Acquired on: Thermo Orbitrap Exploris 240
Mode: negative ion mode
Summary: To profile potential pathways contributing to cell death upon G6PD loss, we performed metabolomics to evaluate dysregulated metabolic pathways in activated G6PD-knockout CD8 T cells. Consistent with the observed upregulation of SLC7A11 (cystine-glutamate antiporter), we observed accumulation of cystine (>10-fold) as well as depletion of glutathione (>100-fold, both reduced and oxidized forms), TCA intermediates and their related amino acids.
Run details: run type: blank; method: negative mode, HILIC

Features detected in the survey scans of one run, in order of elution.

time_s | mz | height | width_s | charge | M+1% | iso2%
171 | 417.904 | 1.0e4 | 11 | - | - | -
171 | 243.196 | 1.0e4 | 5 | - | - | -
171 | 301.932 | 8.2e3 | 11 | - | - | -
172 | 358.880 | 9.9e4 | 13 | 1 | 23 | -
172 | 299.026 | 5.2e4 | 8 | - | - | -
172 | 181.087 | 2.3e4 | 8 | - | - | -
172 | 213.149 | 2.1e4 | 19 | - | - | -
172 | 440.872 | 1.9e4 | 11 | 1 | 31 | -
172 | 518.849 | 1.4e4 | 11 | - | - | -
172 | 292.192 | 1.3e4 | 7 | - | - | -
172 | 348.934 | 1.2e4 | 9 | - | - | -
172 | 439.876 | 1.0e4 | 11 | - | - | -
172 | 380.032 | 1.0e4 | 5 | - | - | -
172 | 215.129 | 8.7e3 | 9 | - | - | -
172 | 332.884 | 8.7e3 | 12 | - | - | -
172 | 338.930 | 7.2e3 | 9 | - | - | -
172 | 480.865 | 6.9e3 | 7 | - | - | -
172 | 279.917 | 6.1e3 | 11 | - | - | -
172 | 248.080 | 6.0e3 | 8 | - | - | -
173 | 275.935 | 8.2e4 | 13 | - | - | -
173 | 297.917 | 3.2e4 | 14 | - | - | -
173 | 278.929 | 3.0e4 | 15 | - | - | -
173 | 299.913 | 2.1e4 | 14 | - | - | -
173 | 357.884 | 2.1e4 | 13 | - | - | -
173 | 206.155 | 1.5e4 | 5 | - | - | -
173 | 255.209 | 1.3e4 | 5 | - | - | -
173 | 302.928 | 1.3e4 | 12 | - | - | -
173 | 379.909 | 8.5e3 | 11 | - | - | -
173 | 309.156 | 7.4e3 | 5 | - | - | -
173 | 296.877 | 6.2e3 | 8 | - | - | -
174 | 343.898 | 2.1e4 | 13 | - | - | -
174 | 285.207 | 2.0e4 | 10 | - | - | -
174 | 199.954 | 1.7e4 | 15 | - | - | -
174 | 195.939 | 1.6e4 | 20 | - | - | -
174 | 421.876 | 1.3e4 | 12 | - | - | -
174 | 165.056 | 6.2e3 | 5 | - | - | -
174 | 251.961 | 5.3e3 | 6 | - | - | -
175 | 280.903 | 5.9e4 | 15 | - | - | -
175 | 315.254 | 1.8e4 | 6 | - | - | -
175 | 279.907 | 1.7e4 | 16 | - | - | -
